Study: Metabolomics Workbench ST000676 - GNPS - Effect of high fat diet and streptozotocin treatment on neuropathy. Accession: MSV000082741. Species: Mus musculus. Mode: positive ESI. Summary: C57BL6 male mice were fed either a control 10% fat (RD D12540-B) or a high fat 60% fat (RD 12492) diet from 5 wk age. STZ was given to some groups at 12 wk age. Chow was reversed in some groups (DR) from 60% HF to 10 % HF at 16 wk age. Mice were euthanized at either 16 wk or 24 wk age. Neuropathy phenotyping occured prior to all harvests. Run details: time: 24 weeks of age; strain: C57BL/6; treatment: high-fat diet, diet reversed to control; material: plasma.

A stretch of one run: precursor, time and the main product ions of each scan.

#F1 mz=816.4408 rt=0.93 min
# ++++ >50%
415.2121
# +++ 20-50%
251.1273 / 385.2014 / 402.2281 / 432.2376 / 816.4343
# ++ 5-20%
119.0850 / 133.0645 / 281.1394

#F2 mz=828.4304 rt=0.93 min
# ++++ >50%
397.2002 / 414.2284
# +++ 20-50%
415.2125 / 432.2384 / 828.4325
# ++ 5-20%
119.0855 / 263.1275

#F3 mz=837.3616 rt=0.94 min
# ++++ >50%
423.1575 / 453.1673
# +++ 20-50%
837.3722
# ++ 5-20%
422.2050 / 437.1941 / 438.1972
# + <5%
439.2001

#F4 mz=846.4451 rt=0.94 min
# ++++ >50%
415.2115
# +++ 20-50%
432.2391 / 846.4435
# ++ 5-20%
119.0853 / 281.1383

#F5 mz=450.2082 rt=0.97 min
# ++++ >50%
433.1771
# +++ 20-50%
119.0855 / 450.2070

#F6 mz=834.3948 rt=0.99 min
# ++++ >50%
419.1823 / 420.1858 / 834.3885
# +++ 20-50%
437.1920 / 438.1941
# ++ 5-20%
433.1795 / 436.1592 / 450.2071
# + <5%
415.2050 / 433.1604 / 737.4720 / 737.5009 / 737.5288 / 772.1367

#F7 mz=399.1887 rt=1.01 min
# ++++ >50%
343.1299
# +++ 20-50%
119.0850 / 287.0672
# ++ 5-20%
227.0437 / 235.1446 / 317.1136
# + <5%
83.0497 / 85.0280 / 135.0800 / 279.1198 / 339.2100

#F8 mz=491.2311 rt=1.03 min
# ++++ >50%
491.2365
# ++ 5-20%
59.0624 / 432.2317
# + <5%
104.1069 / 135.0764 / 321.1663 / 322.1712 / 387.2556 / 409.1890 / 414.2096 / 429.1433 / 431.1996 / 431.2303 / 446.2212 / 447.1608 / 456.2505 / 474.2687 / 489.6814

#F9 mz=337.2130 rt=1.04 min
# ++++ >50%
59.0623 / 337.2133
# ++ 5-20%
133.0647
# + <5%
159.1136 / 187.1077

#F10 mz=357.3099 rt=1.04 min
# ++++ >50%
59.0627 / 357.3122
# +++ 20-50%
284.1106 / 340.1776
# ++ 5-20%
100.1095 / 130.0741 / 227.0459 / 228.0516 / 256.9643 / 283.1122 / 340.2877 / 341.0936
# + <5%
171.1193

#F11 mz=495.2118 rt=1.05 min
# ++++ >50%
495.2147
# +++ 20-50%
184.0718
# ++ 5-20%
185.0749 / 477.3229
# + <5%
104.1080 / 124.9984 / 435.1645

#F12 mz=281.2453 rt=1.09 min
# ++++ >50%
149.0229 / 150.0251 / 151.0280
# +++ 20-50%
281.2475
# ++ 5-20%
57.0722 / 95.0839 / 122.0323 / 135.0788 / 206.0868 / 207.0909 / 245.2231 / 263.2406
# + <5%
205.0866 / 235.2407

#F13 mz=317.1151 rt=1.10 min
# ++++ >50%
282.2494 / 317.1138
# +++ 20-50%
300.2612
# ++ 5-20%
246.2297 / 264.2415 / 281.2495 / 299.2558
# + <5%
254.2571 / 256.9646

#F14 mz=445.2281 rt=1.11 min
# ++++ >50%
445.2289
# ++ 5-20%
59.0619 / 202.9597 / 220.9691 / 333.0964 / 428.2173
# + <5%
119.0777 / 133.0675 / 235.1402 / 263.2421 / 274.2762 / 315.0903 / 396.1785 / 400.2087 / 404.2084 / 427.2543 / 428.2935 / 428.3841

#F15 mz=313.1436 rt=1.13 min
# ++++ >50%
91.0548 / 149.0220 / 313.1465
# +++ 20-50%
205.0858
# ++ 5-20%
215.1357 / 239.0688 / 253.1550 / 271.1749 / 271.9447
# + <5%
123.1138

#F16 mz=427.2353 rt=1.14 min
# ++++ >50%
427.2341
# +++ 20-50%
59.0628
# ++ 5-20%
119.0845
# + <5%
81.0776 / 119.0971 / 133.0764 / 188.1286 / 227.0462 / 262.9729 / 324.3302 / 344.9848 / 385.1744 / 395.1995

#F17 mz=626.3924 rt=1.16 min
# ++++ >50%
568.3403
# ++ 5-20%
184.0734 / 550.3300 / 626.3943

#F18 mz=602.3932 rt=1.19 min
# ++++ >50%
544.3408
# +++ 20-50%
184.0731
# ++ 5-20%
526.3276 / 602.3939

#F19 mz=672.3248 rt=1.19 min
# ++++ >50%
590.3210 / 672.3218
# +++ 20-50%
509.2043 / 531.2482
# ++ 5-20%
612.3002 / 655.3186
# + <5%
104.1066 / 599.2535

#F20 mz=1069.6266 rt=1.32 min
# ++++ >50%
544.3404 / 1069.6323
# +++ 20-50%
568.3399

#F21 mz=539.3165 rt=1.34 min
# ++++ >50%
539.3135
# ++ 5-20%
104.1068 / 455.1853 / 502.3263
# + <5%
86.0989 / 184.0724 / 240.0982 / 319.1930 / 337.2644 / 337.2871 / 439.1954 / 499.2106 / 502.2632 / 504.4128 / 509.7803 / 510.2671 / 520.3494 / 537.6084

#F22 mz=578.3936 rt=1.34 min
# ++++ >50%
520.3397
# ++ 5-20%
184.0728 / 502.3300 / 578.3932

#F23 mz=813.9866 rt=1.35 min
# ++++ >50%
542.3174
# +++ 20-50%
544.3376 / 566.3215
# ++ 5-20%
483.2463 / 507.2488 / 520.3394 / 543.3308
# + <5%
568.3362

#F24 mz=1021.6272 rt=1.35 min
# ++++ >50%
520.3401 / 1021.6287
# ++ 5-20%
544.3391

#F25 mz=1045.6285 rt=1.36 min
# ++++ >50%
520.3406 / 1045.6305
# +++ 20-50%
544.3406

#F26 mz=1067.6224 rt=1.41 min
# ++++ >50%
542.3198 / 566.3202
# ++ 5-20%
483.2466 / 520.3405 / 521.3441
# + <5%
547.3546

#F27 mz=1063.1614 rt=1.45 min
# ++++ >50%
1063.1564
# +++ 20-50%
520.3422 / 542.3231 / 543.3251 / 544.3364 / 568.3381
# ++ 5-20%
483.2430 / 484.2461 / 518.3184 / 1037.6456 / 1038.6541 / 1061.6453
# + <5%
184.0738 / 459.2505 / 509.2582 / 566.3281 / 567.3264 / 1039.6779

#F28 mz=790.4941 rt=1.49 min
# ++++ >50%
518.3186 / 790.4857
# +++ 20-50%
542.3178
# ++ 5-20%
459.2467 / 519.3136 / 519.3350 / 543.3260 / 566.3182 / 567.3348 / 568.3329 / 729.3701 / 784.4725
# + <5%
104.1059 / 483.2616 / 496.3525 / 520.3518 / 521.3511 / 732.4189

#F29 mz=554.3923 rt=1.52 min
# ++++ >50%
496.3391
# ++ 5-20%
184.0729 / 478.3286 / 554.3929

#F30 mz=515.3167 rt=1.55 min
# ++++ >50%
515.3133
# ++ 5-20%
104.1075 / 478.3251 / 485.7754
# + <5%
86.0974 / 162.9456 / 184.0729 / 240.0981 / 295.1973 / 313.2738 / 316.9507 / 375.1620 / 419.1902 / 431.1889 / 475.2094 / 478.2623 / 486.2742 / 513.6744

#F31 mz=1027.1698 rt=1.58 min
# ++++ >50%
1013.6535 / 1027.1660
# +++ 20-50%
518.3243 / 991.6695 / 1014.6562
# ++ 5-20%
496.3347 / 519.3297 / 544.3334
# + <5%
545.3444 / 992.6752

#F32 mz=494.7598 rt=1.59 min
# ++++ >50%
184.0747 / 477.2134
# +++ 20-50%
86.1010 / 104.1093 / 183.0452 / 228.9968 / 435.1745 / 436.1776 / 476.3342 / 478.3370
# ++ 5-20%
95.0848 / 125.0058 / 210.9734 / 256.1044 / 379.1165 / 435.1655 / 478.2135
# + <5%
184.0541

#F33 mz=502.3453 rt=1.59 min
# ++++ >50%
502.3483
# +++ 20-50%
443.2750
# ++ 5-20%
361.2751
# + <5%
104.1079 / 161.0155 / 189.1642 / 313.2732 / 359.2038 / 399.2437 / 484.2867 / 485.2822 / 485.3071 / 485.3445

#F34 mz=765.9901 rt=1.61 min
# ++++ >50%
518.3226
# +++ 20-50%
459.2486 / 765.9860
# + <5%
519.3213

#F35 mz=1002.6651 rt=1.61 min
# ++++ >50%
991.6738 / 1002.6597
# +++ 20-50%
496.3392
# ++ 5-20%
518.3221 / 992.6721

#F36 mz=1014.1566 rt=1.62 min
# ++++ >50%
518.3215 / 1014.1595
# +++ 20-50%
459.2471 / 519.3250
# ++ 5-20%
460.2493

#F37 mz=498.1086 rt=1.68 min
# ++++ >50%
184.0732 / 480.3356
# +++ 20-50%
104.1075 / 185.0758 / 186.0773
# ++ 5-20%
86.0977 / 105.1107 / 125.0000 / 315.2801 / 479.3312
# + <5%
314.2762

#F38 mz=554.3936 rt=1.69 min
# ++++ >50%
496.3394
# ++ 5-20%
184.0731 / 478.3298 / 554.3932

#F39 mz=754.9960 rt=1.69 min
# ++++ >50%
496.3398 / 518.3219
# ++ 5-20%
459.2476 / 519.3243 / 754.9925
# + <5%
184.0740 / 478.3292

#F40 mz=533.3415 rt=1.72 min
# ++++ >50%
533.3443
# ++ 5-20%
522.3566
# + <5%
104.1080 / 146.9790 / 184.0736 / 328.2947 / 473.2612 / 474.2641 / 485.2599 / 504.3499 / 523.3580

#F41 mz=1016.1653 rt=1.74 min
# ++++ >50%
1016.1646
# ++ 5-20%
496.3356 / 518.3264 / 522.3503 / 991.6646 / 992.6728 / 1013.6436 / 1014.6603
# + <5%
459.2483 / 496.3579 / 497.3373 / 519.3230 / 520.3140 / 521.3458 / 523.3627 / 544.3385 / 545.3442 / 1013.6888

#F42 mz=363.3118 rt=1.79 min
# ++++ >50%
195.1255 / 281.1782
# +++ 20-50%
133.0848 / 310.2416
# ++ 5-20%
89.0603 / 151.0955 / 251.0439 / 285.1761 / 303.1478 / 322.2056 / 328.2579
# + <5%
177.1024

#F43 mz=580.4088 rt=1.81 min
# ++++ >50%
522.3558
# ++ 5-20%
184.0734 / 504.3455 / 580.4090

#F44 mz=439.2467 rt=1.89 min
# ++++ >50%
319.1948 / 439.2486
# ++ 5-20%
135.0807 / 207.1025 / 263.1277 / 379.2173
# + <5%
119.0859 / 133.0647 / 159.1177 / 161.1315 / 305.1777 / 320.1943

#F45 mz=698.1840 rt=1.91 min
# ++++ >50%
638.1580 / 698.1784
# ++ 5-20%
521.1411 / 594.1666 / 656.1712
# + <5%
580.3622

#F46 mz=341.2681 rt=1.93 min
# ++++ >50%
341.2664
# + <5%
152.0608 / 165.0666 / 229.0390 / 323.1863

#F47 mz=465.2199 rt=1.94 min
# ++++ >50%
235.1463 / 331.1447
# +++ 20-50%
220.1234 / 237.1630 / 465.2183
# ++ 5-20%
119.0854 / 197.0725 / 223.1474 / 281.1073 / 313.1377
# + <5%
167.0612 / 225.0686 / 299.1144 / 448.2412

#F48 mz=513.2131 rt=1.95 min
# ++++ >50%
457.1520
# +++ 20-50%
513.2147

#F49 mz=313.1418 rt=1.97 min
# ++++ >50%
91.0548 / 149.0229
# +++ 20-50%
205.0849 / 220.1279 / 235.1515

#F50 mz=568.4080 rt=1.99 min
# ++++ >50%
510.3559
# ++ 5-20%
184.0730 / 492.3436 / 568.4077

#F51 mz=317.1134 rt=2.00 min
# ++++ >50%
317.1153
# ++ 5-20%
215.1237 / 233.1420 / 256.9631 / 257.2722 / 275.1765
# + <5%
88.0766 / 98.9705 / 133.0999 / 146.0560 / 214.1169 / 256.2630 / 257.2589 / 257.2867 / 259.2814 / 299.1705 / 300.1392 / 300.2114

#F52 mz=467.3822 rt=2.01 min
# ++++ >50%
467.3848
# +++ 20-50%
59.0636
# + <5%
325.2215 / 396.3310 / 404.3647 / 423.1646 / 431.3451 / 432.3669 / 450.3776

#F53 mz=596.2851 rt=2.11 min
# ++++ >50%
596.2917
# +++ 20-50%
88.1130
# ++ 5-20%
184.0724 / 537.2856
# + <5%
185.0752 / 185.0877 / 317.1183 / 318.1194 / 385.3538 / 455.3726 / 509.3855 / 534.2986 / 536.3102 / 579.2059

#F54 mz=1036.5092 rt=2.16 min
# ++++ >50%
531.2733 / 548.2997
# +++ 20-50%
1036.5140
# ++ 5-20%
397.1999

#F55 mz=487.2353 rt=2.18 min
# ++++ >50%
487.2386
# +++ 20-50%
235.1084
# ++ 5-20%
217.0991 / 281.0703
# + <5%
151.0509 / 431.1903 / 444.2539

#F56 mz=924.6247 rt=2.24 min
# ++++ >50%
377.3246 / 394.3528
# +++ 20-50%
195.1221 / 924.6224
# ++ 5-20%
546.3516
# + <5%
531.2734

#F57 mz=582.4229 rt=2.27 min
# ++++ >50%
524.3719
# +++ 20-50%
184.0737
# ++ 5-20%
506.3612 / 582.4251

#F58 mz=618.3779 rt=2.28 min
# ++++ >50%
618.3801
# ++ 5-20%
88.1131
# + <5%
531.2859 / 558.4526 / 559.1682 / 559.2839

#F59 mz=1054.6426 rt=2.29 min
# ++++ >50%
524.3721
# +++ 20-50%
1054.6456

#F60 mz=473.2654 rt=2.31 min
# ++++ >50%
473.2664
# ++ 5-20%
59.0621
# + <5%
295.1896 / 322.1985 / 378.9216 / 412.2523 / 413.2725 / 417.1600 / 432.3362 / 436.2451 / 455.3444 / 456.2424
